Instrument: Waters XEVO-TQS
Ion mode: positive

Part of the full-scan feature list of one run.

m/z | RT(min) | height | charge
166.818 | 4.27 | 8.5e6 | -
167.010 | 4.27 | 8.5e6 | -
297.395 | 4.27 | 8.4e6 | -
164.321 | 4.27 | 8.4e6 | -
183.908 | 4.27 | 8.4e6 | -
142.046 | 4.27 | 8.3e6 | -
183.972 | 4.27 | 8.3e6 | -
140.894 | 4.27 | 8.3e6 | -
141.854 | 4.27 | 8.3e6 | -
159.201 | 4.27 | 8.3e6 | -
183.652 | 4.27 | 8.3e6 | -
199.654 | 4.32 | 2.5e7 | -
199.590 | 4.32 | 2.2e7 | -
262.446 | 4.32 | 2.1e7 | -
199.526 | 4.32 | 1.7e7 | -
198.950 | 4.32 | 1.7e7 | -
263.150 | 4.32 | 1.6e7 | -
164.897 | 4.32 | 1.5e7 | -
164.769 | 4.32 | 1.4e7 | -
198.630 | 4.32 | 1.4e7 | -
262.382 | 4.32 | 1.3e7 | -
164.833 | 4.32 | 1.3e7 | -
164.961 | 4.32 | 1.3e7 | -
165.025 | 4.32 | 1.3e7 | -
165.089 | 4.32 | 1.2e7 | -
263.214 | 4.32 | 1.2e7 | -
198.886 | 4.32 | 1.2e7 | -
164.641 | 4.32 | 1.1e7 | -
165.153 | 4.32 | 1.1e7 | -
159.841 | 4.32 | 1.1e7 | -
159.009 | 4.32 | 1.1e7 | -
157.472 | 4.32 | 1.1e7 | -
159.905 | 4.32 | 1.0e7 | -
164.577 | 4.32 | 1.0e7 | -
160.097 | 4.32 | 9.8e6 | -
246.700 | 4.32 | 9.6e6 | -
159.969 | 4.32 | 9.4e6 | -
159.777 | 4.32 | 9.0e6 | -
246.892 | 4.32 | 8.9e6 | -
246.828 | 4.32 | 8.7e6 | -
183.844 | 4.32 | 8.7e6 | -
164.513 | 4.32 | 8.5e6 | -
208.871 | 4.32 | 8.3e6 | -
165.217 | 4.32 | 8.2e6 | -
141.726 | 4.32 | 8.2e6 | -
128.925 | 4.43 | 3.3e7 | -
128.989 | 4.43 | 3.2e7 | -
128.797 | 4.43 | 2.9e7 | -
128.861 | 4.43 | 2.9e7 | -
129.053 | 4.43 | 2.8e7 | -
128.733 | 4.43 | 2.7e7 | -
129.117 | 4.43 | 2.7e7 | -
128.605 | 4.43 | 2.5e7 | -
128.669 | 4.43 | 2.4e7 | -
344.825 | 4.43 | 2.1e7 | -
344.569 | 4.43 | 1.9e7 | -
344.761 | 4.43 | 1.9e7 | -
345.017 | 4.43 | 1.9e7 | -
344.697 | 4.43 | 1.8e7 | -
344.633 | 4.43 | 1.8e7 | -
344.889 | 4.43 | 1.8e7 | -
344.953 | 4.43 | 1.8e7 | -
344.505 | 4.43 | 1.5e7 | -
345.081 | 4.43 | 1.4e7 | -
345.145 | 4.43 | 1.2e7 | -
344.377 | 4.43 | 9.7e6 | -
344.313 | 4.43 | 9.7e6 | -
347.897 | 5.06 | 1.2e7 | -
348.025 | 5.06 | 1.2e7 | -
347.961 | 5.06 | 1.1e7 | -
347.641 | 5.06 | 1.1e7 | -
347.513 | 5.06 | 1.1e7 | -
348.153 | 5.06 | 9.3e6 | -
348.217 | 5.06 | 9.2e6 | -
347.705 | 5.11 | 1.3e7 | -
347.769 | 5.11 | 1.3e7 | -
348.089 | 5.11 | 1.2e7 | -
347.577 | 5.11 | 1.1e7 | -
347.833 | 5.11 | 9.3e6 | -
139.934 | 9.55 | 1.0e7 | -
139.870 | 9.55 | 9.6e6 | -
139.998 | 9.55 | 9.2e6 | -
139.678 | 9.55 | 8.6e6 | -
139.806 | 9.55 | 8.5e6 | -
139.742 | 9.60 | 8.8e6 | -
140.062 | 9.60 | 8.6e6 | -
140.126 | 9.65 | 1.1e7 | -
371.068 | 15.45 | 1.1e7 | -
370.876 | 15.45 | 1.1e7 | -
332.151 | 15.93 | 1.2e8 | -
332.279 | 15.93 | 1.1e8 | -
332.343 | 15.93 | 1.1e8 | -
331.831 | 15.93 | 9.4e7 | -
331.767 | 15.93 | 8.3e7 | -
304.051 | 15.93 | 6.9e7 | -
331.703 | 15.93 | 6.7e7 | -
304.179 | 15.93 | 6.7e7 | -
304.115 | 15.93 | 6.4e7 | -
304.243 | 15.93 | 6.2e7 | -
303.987 | 15.93 | 6.2e7 | -
303.923 | 15.93 | 6.1e7 | -
303.859 | 15.93 | 5.9e7 | -
304.307 | 15.93 | 5.9e7 | -
304.371 | 15.93 | 5.5e7 | -
303.795 | 15.93 | 4.8e7 | -
303.731 | 15.93 | 4.5e7 | -
331.639 | 15.93 | 4.3e7 | -
304.435 | 15.93 | 4.2e7 | -
303.667 | 15.93 | 3.6e7 | -
304.499 | 15.93 | 3.3e7 | -
333.239 | 15.93 | 3.2e7 | -
333.175 | 15.93 | 3.0e7 | -
332.599 | 15.93 | 3.0e7 | -
333.047 | 15.93 | 3.0e7 | -
333.367 | 15.93 | 3.0e7 | -
332.919 | 15.93 | 2.9e7 | -
332.855 | 15.93 | 2.9e7 | -
333.303 | 15.93 | 2.6e7 | -
332.727 | 15.93 | 2.4e7 | -
304.563 | 15.93 | 2.2e7 | -
305.204 | 15.93 | 1.9e7 | -
333.495 | 15.93 | 1.8e7 | -
304.948 | 15.93 | 1.7e7 | -
305.140 | 15.93 | 1.7e7 | -
303.603 | 15.93 | 1.7e7 | -
305.332 | 15.93 | 1.6e7 | -
305.011 | 15.93 | 1.6e7 | -
305.268 | 15.93 | 1.5e7 | -
304.691 | 15.93 | 1.4e7 | -
305.396 | 15.93 | 1.4e7 | -
304.627 | 15.93 | 1.4e7 | -
331.575 | 15.93 | 1.3e7 | -
304.819 | 15.93 | 1.3e7 | -
333.559 | 15.93 | 1.2e7 | -
304.883 | 15.93 | 1.2e7 | -
117.787 | 15.93 | 9.6e6 | -
305.460 | 15.93 | 9.5e6 | -
118.235 | 15.93 | 8.8e6 | -
118.171 | 15.93 | 8.4e6 | -
332.087 | 15.98 | 1.1e8 | -
332.215 | 15.98 | 1.1e8 | -
332.023 | 15.98 | 1.1e8 | -
331.959 | 15.98 | 1.1e8 | -
331.895 | 15.98 | 1.0e8 | -
332.407 | 15.98 | 9.5e7 | -
332.471 | 15.98 | 7.9e7 | -
332.535 | 15.98 | 5.8e7 | -
360.251 | 15.98 | 4.3e7 | -
360.315 | 15.98 | 4.2e7 | -
359.867 | 15.98 | 3.9e7 | -
333.111 | 15.98 | 3.3e7 | -
359.803 | 15.98 | 3.2e7 | -
332.983 | 15.98 | 2.8e7 | -
332.663 | 15.98 | 2.7e7 | -
332.791 | 15.98 | 2.6e7 | -
333.431 | 15.98 | 2.3e7 | -
359.675 | 15.98 | 1.9e7 | -
305.076 | 15.98 | 1.4e7 | -
360.635 | 15.98 | 1.4e7 | -
360.763 | 15.98 | 1.4e7 | -
360.891 | 15.98 | 1.4e7 | -
360.955 | 15.98 | 1.3e7 | -
304.755 | 15.98 | 1.2e7 | -
361.147 | 15.98 | 1.1e7 | -
361.275 | 15.98 | 1.1e7 | -
360.827 | 15.98 | 1.1e7 | -
360.699 | 15.98 | 1.1e7 | -
359.611 | 15.98 | 1.0e7 | -
361.339 | 15.98 | 1.0e7 | -
117.979 | 15.98 | 9.4e6 | -
361.467 | 15.98 | 8.4e6 | -
360.123 | 16.03 | 4.2e7 | -
360.059 | 16.03 | 4.0e7 | -
359.995 | 16.03 | 3.9e7 | -
359.931 | 16.03 | 3.6e7 | -
360.187 | 16.03 | 3.6e7 | -
360.379 | 16.03 | 3.4e7 | -
360.443 | 16.03 | 3.2e7 | -
359.739 | 16.03 | 2.8e7 | -
360.507 | 16.03 | 2.2e7 | -
360.571 | 16.03 | 2.0e7 | -
361.019 | 16.03 | 1.4e7 | -
361.083 | 16.03 | 1.1e7 | -
361.211 | 16.03 | 1.1e7 | -
361.403 | 16.03 | 9.7e6 | -
117.851 | 16.03 | 9.2e6 | -
117.915 | 16.03 | 8.8e6 | -
181.924 | 16.45 | 9.6e6 | -
182.052 | 16.45 | 8.7e6 | -
181.988 | 16.45 | 8.7e6 | -
182.308 | 16.45 | 8.4e6 | -
182.180 | 16.45 | 8.3e6 | -
181.860 | 16.45 | 8.3e6 | -
336.824 | 18.30 | 9.5e6 | -
337.144 | 18.30 | 8.8e6 | -
336.760 | 18.35 | 8.5e6 | -
337.080 | 18.41 | 8.4e6 | -
338.296 | 18.78 | 8.8e6 | -
